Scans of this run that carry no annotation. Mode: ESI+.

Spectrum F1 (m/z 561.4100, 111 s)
# m/z (Th)|int
104.108|9
105.111|2
281.166|7
283.184|2
421.282|2
501.233|6
502.243|42
543.402|3
559.536|3
561.408|100

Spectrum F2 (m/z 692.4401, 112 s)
# m/z (Th)|int
55.058|1
100.113|15
104.106|7
104.113|1
184.081|3
203.003|2
203.012|4
262.085|3
279.227|2
336.185|5
522.357|8
523.368|2
552.315|100
552.810|19
552.834|19
575.480|5
631.434|7
631.485|5
632.430|50
632.466|10
634.406|15
662.253|8
690.399|10

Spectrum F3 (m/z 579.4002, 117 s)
# m/z (Th)|int
59.064|4
104.108|1
184.069|1
185.073|1
279.229|1
281.141|4
319.192|4
337.212|1
355.222|9
401.333|3
419.354|3
439.762|1
458.208|3
480.329|6
480.358|10
508.415|2
519.325|2
519.351|2
519.399|2
521.339|7
521.363|1
530.372|2
543.465|4
561.345|1
561.367|6
561.457|3
561.497|18
579.402|100

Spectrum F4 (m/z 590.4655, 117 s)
# m/z (Th)|int
104.107|21
184.073|46
184.094|6
197.127|7
277.228|11
333.274|10
385.351|9
401.339|8
403.364|6
457.378|7
459.346|29
473.255|7
489.331|7
519.423|11
530.322|9
530.333|5
531.272|5
532.324|16
532.349|19
537.420|9
555.443|99
572.376|26
572.416|5
572.448|21
572.492|7
573.449|100
588.477|9
588.546|15

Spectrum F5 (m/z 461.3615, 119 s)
# m/z (Th)|int
59.065|1
133.101|1
184.074|1
281.216|1
282.244|2
341.174|2
341.191|2
351.098|1
359.188|1
401.200|38
401.344|1
402.204|2
415.358|1
417.195|1
418.235|2
418.252|2
420.175|1
425.338|4
425.357|1
426.326|1
443.337|5
443.366|3
443.389|1
444.266|2
444.320|1
444.351|1
444.386|2
461.357|100

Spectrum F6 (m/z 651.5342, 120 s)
# m/z (Th)|int
59.063|10
184.073|2
325.208|1
349.217|1
591.284|1
597.485|1
634.440|1
649.446|1
651.531|100

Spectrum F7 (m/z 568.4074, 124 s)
# m/z (Th)|int
104.107|2
184.073|17
258.113|1
327.295|1
492.344|6
508.337|2
509.263|2
510.355|100
515.438|1
533.456|3
551.470|2
568.402|20

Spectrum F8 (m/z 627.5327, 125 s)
# m/z (Th)|int
59.064|14
184.073|2
195.111|1
293.210|2
294.209|3
301.213|1
330.244|1
347.202|1
349.214|2
507.285|3
507.342|2
510.356|1
542.324|2
556.460|2
564.369|2
567.364|3
567.389|1
568.341|1
569.361|2
574.456|4
592.446|3
592.472|6
609.434|1
609.492|2
610.453|1
610.473|5
610.505|2
627.526|100

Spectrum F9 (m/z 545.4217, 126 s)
# m/z (Th)|int
104.108|2
146.980|1
184.072|2
185.080|1
339.302|1
340.296|2
485.254|2
485.286|3
486.268|24
486.311|1
487.286|1
487.318|1
527.337|1
527.389|1
527.410|4
528.445|1
543.710|1
545.418|100

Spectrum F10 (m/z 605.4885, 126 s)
# m/z (Th)|int
59.063|10
146.979|1
279.234|1
303.221|1
349.201|3
355.216|2
485.272|2
485.310|8
487.306|5
506.363|1
545.319|3
545.416|1
564.416|2
569.409|2
570.434|3
587.434|10
587.469|6
588.434|4
588.456|2
603.570|2
605.484|100

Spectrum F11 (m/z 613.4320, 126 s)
# m/z (Th)|int
139.113|1
169.122|1
185.120|1
245.219|1
278.217|1
279.236|3
280.236|2
297.242|1
335.214|1
376.361|3
391.366|1
392.359|4
402.349|1
405.374|1
406.378|3
435.349|1
436.347|4
471.319|1
524.458|2
542.465|2
560.477|24
577.466|2
578.485|50
595.423|1
595.453|1
595.492|1
596.496|38
613.439|100

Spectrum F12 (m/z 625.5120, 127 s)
# m/z (Th)|int
59.063|11
184.068|12
293.210|7
310.214|3
319.224|8
345.208|15
346.211|4
369.206|23
505.316|12
524.372|28
562.463|4
562.504|5
565.231|5
565.314|4
565.345|4
565.372|11
565.403|6
565.425|11
572.438|8
572.468|12
589.390|4
589.444|4
590.469|29
595.366|4
608.452|7
608.476|15
608.499|9
625.507|100

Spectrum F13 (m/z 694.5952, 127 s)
# m/z (Th)|int
83.086|1
100.113|13
184.072|9
361.232|1
377.200|1
379.234|1
511.330|1
559.466|1
573.408|4
573.439|4
574.418|32
577.483|3
577.510|1
579.536|16
592.421|1
593.418|1
595.492|1
616.428|1
633.422|2
633.455|2
634.439|69
635.336|2
636.435|4
641.502|1
652.417|2
652.463|1
692.384|1
694.596|100

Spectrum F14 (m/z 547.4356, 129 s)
# m/z (Th)|int
86.098|2
146.982|23
147.985|2
286.282|1
341.305|8
342.309|31
364.290|1
433.330|1
487.279|18
488.283|100
529.427|3
545.613|2
547.432|6

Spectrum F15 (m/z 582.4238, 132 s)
# m/z (Th)|int
184.073|38
506.362|4
524.371|100
582.423|15

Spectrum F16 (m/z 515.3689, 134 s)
# m/z (Th)|int
104.107|1
247.166|15
263.168|1
265.177|20
273.183|14
273.215|1
291.194|7
293.222|1
323.227|2
395.250|2
411.180|1
412.296|1
434.413|2
444.394|1
452.412|1
455.177|1
455.315|1
456.306|3
456.328|1
457.335|1
462.392|2
462.413|1
480.415|1
497.431|1
497.453|1
498.427|2
513.737|2
515.368|100

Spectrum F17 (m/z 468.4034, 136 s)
# m/z (Th)|int
89.062|2
109.101|2
133.101|2
175.149|2
187.147|2
263.240|3
283.175|12
289.256|2
293.246|2
295.195|2
303.266|4
307.266|2
317.282|2
321.279|2
369.354|3
379.327|3
387.358|4
389.332|3
389.355|3
391.356|15
397.347|14
405.373|30
414.035|2
415.356|100
432.350|2
433.367|87
451.378|38
468.397|56

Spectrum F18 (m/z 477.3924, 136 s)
# m/z (Th)|int
102.125|2
123.114|3
251.167|1
271.107|3
295.194|18
296.192|29
297.194|23
297.213|5
311.214|2
343.200|4
355.206|2
355.249|3
356.217|5
356.250|3
357.205|3
357.224|14
357.249|7
417.233|2
417.262|4
417.285|6
417.382|4
441.378|19
459.351|3
459.386|13
460.288|4
477.397|100

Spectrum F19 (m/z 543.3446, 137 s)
# m/z (Th)|int
104.107|5
162.946|1
181.023|1
184.072|1
240.101|3
260.928|1
267.271|1
286.930|1
316.942|1
321.241|3
323.238|1
341.304|6
346.960|1
447.215|2
459.213|4
472.407|2
472.431|2
483.190|1
484.261|3
490.434|2
503.252|2
506.296|3
506.361|8
508.351|1
508.451|4
513.799|3
526.450|2
543.345|100

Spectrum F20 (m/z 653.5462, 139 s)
# m/z (Th)|int
59.063|12
184.075|1
524.368|1
525.384|1
636.476|1
651.468|1
653.545|100

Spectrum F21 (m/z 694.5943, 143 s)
# m/z (Th)|int
83.086|1
100.112|13
104.108|1
184.072|5
279.225|2
361.244|1
397.259|1
506.359|1
524.366|3
525.363|1
525.383|2
553.341|1
553.857|1
562.311|1
577.487|2
579.538|27
633.437|3
633.461|2
634.309|1
634.440|47
636.417|2
659.506|1
659.520|1
676.453|1
677.449|1
677.496|1
692.407|1
694.597|100

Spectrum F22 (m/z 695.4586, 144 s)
# m/z (Th)|int
100.116|3
104.107|14
184.084|2
203.008|4
262.079|6
360.651|2
412.199|3
421.199|2
488.305|2
503.251|2
524.378|5
546.355|6
547.342|2
554.334|100
554.839|33
562.320|9
580.540|10
605.174|2
605.201|10
606.214|3
635.206|5
635.434|3
635.462|8
661.199|4
661.228|3
664.251|10
665.262|3
695.459|36

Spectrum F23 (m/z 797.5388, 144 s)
# m/z (Th)|int
104.107|7
184.072|9
185.076|3
341.315|2
443.260|1
487.273|17
488.275|7
488.292|5
506.362|9
507.365|4
522.708|2
524.368|87
525.375|36
526.384|4
535.858|1
544.613|1
546.352|100
547.360|48
548.358|3
548.603|1
797.539|85

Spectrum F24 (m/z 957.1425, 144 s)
# m/z (Th)|int
104.107|9
487.275|13
488.281|2
530.386|1
544.671|1
546.353|68
547.356|12
562.325|3
563.330|1
635.203|1
686.312|1
753.537|1
760.341|2
786.492|3
786.979|2
816.015|28
816.521|14
844.553|2
860.622|2
901.463|5
901.489|1
945.499|1
957.144|100

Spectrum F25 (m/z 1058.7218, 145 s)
# m/z (Th)|int
104.108|1
184.072|1
487.282|1
506.357|1
524.371|9
525.377|1
538.391|1
546.349|5
547.351|1
562.332|1
627.465|1
797.040|1
966.590|1
980.613|1
1047.726|36
1048.740|6
1055.660|1
1058.718|100

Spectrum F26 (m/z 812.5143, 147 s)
# m/z (Th)|int
104.107|4
184.072|7
341.307|1
360.977|1
370.362|1
417.003|2
471.312|2
506.355|9
521.265|1
524.369|20
525.377|2
525.417|1
529.398|1
530.378|33
543.346|1
546.356|1
550.812|1
577.288|3
577.309|1
642.370|1
657.229|1
657.256|1
760.374|2
776.527|1
794.499|1
794.542|1
809.968|1
812.515|100

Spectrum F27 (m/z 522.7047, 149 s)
# m/z (Th)|int
86.097|6
104.108|19
109.100|5
124.998|10
136.937|6
184.073|100
279.226|4
388.333|4
392.372|6
394.319|4
451.362|4
451.397|7
459.223|8
460.217|6
468.382|4
469.409|21
477.219|10
486.397|12
487.403|11
491.806|5
492.298|15
501.299|7
504.329|10
504.351|36
504.406|25
505.424|71
506.365|9
520.693|4

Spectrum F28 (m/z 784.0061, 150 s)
# m/z (Th)|int
104.108|4
184.075|12
459.214|2
506.362|10
522.689|1
524.372|100
525.372|12
535.352|1
543.337|4
543.386|1
546.337|1
546.360|2
547.355|1
583.216|1
649.209|1
689.235|2
767.290|29
784.008|28

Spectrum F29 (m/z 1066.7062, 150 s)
# m/z (Th)|int
104.108|1
487.274|2
524.353|1
524.377|2
525.381|2
538.389|2
543.337|1
546.353|33
547.355|5
548.348|2
563.324|1
564.337|1
572.362|1
617.474|1
618.479|1
805.015|1
805.037|1
805.504|1
805.539|2
806.022|1
1030.634|1
1063.786|1
1066.704|100

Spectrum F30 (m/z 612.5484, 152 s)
# m/z (Th)|int
171.101|2
185.117|4
245.227|2
261.220|3
263.237|4
277.216|2
279.232|50
281.248|4
297.243|15
315.253|14
317.269|4
375.362|4
391.357|13
393.373|2
399.327|2
403.356|2
405.373|26
417.335|4
421.370|3
435.347|23
463.378|3
523.449|3
524.373|2
525.375|11
541.461|6
559.472|41
577.483|100
595.493|59

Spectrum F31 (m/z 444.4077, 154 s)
# m/z (Th)|int
81.072|1
95.087|1
109.103|1
133.087|1
137.133|2
233.188|1
249.262|1
263.235|2
265.213|2
265.226|1
277.220|2
279.231|4
281.248|6
297.246|2
315.181|7
317.268|2
321.277|2
322.215|2
323.204|1
324.209|3
373.347|1
384.246|2
391.358|100
403.220|2
409.369|40
427.307|14
427.379|11
444.404|18

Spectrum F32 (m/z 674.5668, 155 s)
# m/z (Th)|int
83.087|1
100.113|14
184.074|3
267.123|1
279.230|1
323.185|2
403.358|1
415.174|1
433.184|1
471.240|1
489.235|1
489.256|1
527.298|3
545.307|5
557.457|2
575.465|1
596.412|1
601.370|1
613.415|1
614.417|10
657.427|1
672.412|1
674.570|100

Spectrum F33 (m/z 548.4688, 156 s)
# m/z (Th)|int
88.110|2
100.114|7
104.108|12
105.107|3
146.982|4
184.074|4
313.243|9
341.316|2
342.292|3
343.311|8
363.181|3
365.308|2
434.338|2
445.258|2
488.266|9
488.288|16
488.314|9
489.249|5
489.284|100
513.321|5
530.362|6
530.413|3
530.432|3
531.272|3
531.290|4
531.348|4
531.410|3
546.711|3

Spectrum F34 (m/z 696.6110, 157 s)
# m/z (Th)|int
59.063|1
83.085|1
100.113|12
101.116|1
184.071|1
263.243|1
281.251|2
317.266|3
355.223|1
513.347|1
561.485|2
579.494|3
636.404|2
636.458|7
637.378|1
643.458|1
660.463|1
678.419|2
694.177|1
694.395|1
696.609|100

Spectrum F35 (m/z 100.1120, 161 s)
# m/z (Th)|int
53.043|4
55.058|100
83.088|76
100.114|84

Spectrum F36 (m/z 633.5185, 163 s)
# m/z (Th)|int
59.063|11
335.190|1
337.194|1
351.182|1
353.199|3
355.215|2
385.324|1
513.314|1
573.388|1
615.443|2
615.479|1
631.469|1
631.497|1
633.515|100

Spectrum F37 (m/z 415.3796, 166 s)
# m/z (Th)|int
57.075|35
59.065|36
81.077|42
88.117|98
89.116|69
95.088|20
97.104|41
102.132|26
103.133|21
119.088|23
123.121|17
161.132|7
179.141|14
197.132|22
203.174|22
234.901|32
245.225|32
281.253|100
295.201|80
317.241|37
355.111|59
355.193|10
355.215|68
387.372|31
397.375|15

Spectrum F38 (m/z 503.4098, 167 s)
# m/z (Th)|int
88.114|1
161.097|1
189.126|2
201.167|1
205.177|1
205.189|3
223.186|17
231.185|1
287.259|1
293.252|3
323.214|4
355.264|4
365.267|3
369.278|4
443.247|2
444.261|3
467.387|8
485.389|2
501.810|4
503.412|100

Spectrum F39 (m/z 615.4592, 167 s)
# m/z (Th)|int
83.089|1
97.102|1
111.117|1
125.132|1
139.112|1
147.117|1
155.142|1
165.130|1
179.142|1
193.160|1
245.226|3
246.230|3
263.238|7
264.242|7
281.247|25
282.250|26
299.257|6
300.261|6
317.203|1
317.268|15
318.271|18
335.221|3
337.236|1
562.489|5
580.500|13
597.446|1
598.511|14
615.456|100

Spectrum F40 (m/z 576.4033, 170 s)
# m/z (Th)|int
104.110|4
125.094|1
159.115|1
174.131|1
177.112|1
184.074|16
266.223|1
277.209|2
277.222|1
303.219|2
315.226|2
363.290|1
390.340|2
404.363|4
434.328|3
462.367|2
517.270|4
522.416|2
522.455|1
531.283|2
540.443|8
540.470|2
558.389|6
558.457|20
558.496|2
559.352|1
559.372|9
576.403|100

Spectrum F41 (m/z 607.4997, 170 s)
# m/z (Th)|int
59.064|6
104.108|1
162.944|1
184.083|1
294.209|1
487.301|2
487.336|3
506.293|3
508.143|3
508.375|1
547.310|3
547.343|3
547.365|8
561.506|4
572.469|12
590.439|7
590.461|14
607.493|100

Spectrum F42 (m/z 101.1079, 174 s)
# m/z (Th)|int
55.058|14
56.060|12
56.068|7
59.063|35
83.085|4
84.091|17
101.109|100

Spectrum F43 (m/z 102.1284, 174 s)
# m/z (Th)|int
53.009|1
58.069|2
60.047|47
60.084|33
74.099|1
102.128|100

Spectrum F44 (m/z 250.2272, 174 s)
# m/z (Th)|int
59.065|5
83.090|2
84.086|12
100.112|2
117.090|4
123.079|6
124.086|32
125.105|4
149.104|3
150.101|1
162.122|4
164.116|4
166.134|50
167.125|2
167.159|3
171.136|2
171.154|2
208.139|6
208.182|52
233.215|1
250.230|100

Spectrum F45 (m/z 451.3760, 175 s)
# m/z (Th)|int
59.064|4
84.079|3
88.114|6
133.098|6
151.112|3
317.284|19
336.196|7
350.195|19
387.359|2
391.178|5
405.382|18
415.345|15
433.267|3
433.368|39
451.375|100

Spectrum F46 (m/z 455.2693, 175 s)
# m/z (Th)|int
102.134|5
321.209|100
321.234|13
335.221|21
335.244|6
395.249|69
395.292|5
414.273|9
419.390|14
420.342|7
420.369|17
455.268|99

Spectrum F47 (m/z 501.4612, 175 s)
# m/z (Th)|int
59.063|33
100.117|3
102.132|3
279.255|2
321.244|8
323.230|5
383.271|6
441.260|6
483.387|5
483.418|5
484.433|2
501.461|100

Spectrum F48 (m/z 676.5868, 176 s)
# m/z (Th)|int
83.087|1
100.113|15
102.129|1
184.072|3
279.234|1
378.325|1
559.478|3
577.481|4
598.407|2
613.430|1
616.164|1
616.195|1
616.306|1
616.427|8
616.465|1
617.442|1
618.440|1
635.422|1
640.474|1
659.433|1
676.586|100

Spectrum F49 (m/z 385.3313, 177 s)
# m/z (Th)|int
59.062|12
88.111|7
102.130|7
103.123|3
123.116|7
123.127|2
227.170|4
280.982|8
326.305|10
326.318|2
348.788|9
385.336|100

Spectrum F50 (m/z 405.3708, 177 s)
# m/z (Th)|int
59.062|1
59.065|2
67.059|1
81.069|2
91.050|1
95.091|1
109.096|4
123.116|5
137.094|2
239.152|1
293.245|5
322.218|15
388.339|3
405.373|100

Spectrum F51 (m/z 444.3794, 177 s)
# m/z (Th)|int
57.071|1
59.063|32
71.086|1
88.110|2
97.102|3
100.110|1
121.060|1
163.143|2
165.090|3
185.110|1
191.189|1
223.204|2
255.235|5
265.257|1
315.175|6
315.184|11
323.217|7
324.232|18
345.362|2
381.373|10
408.378|2
408.394|9
409.372|11
426.400|2
427.248|2
427.303|12
427.376|8
444.381|100

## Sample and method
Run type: pooled QC
Dataset: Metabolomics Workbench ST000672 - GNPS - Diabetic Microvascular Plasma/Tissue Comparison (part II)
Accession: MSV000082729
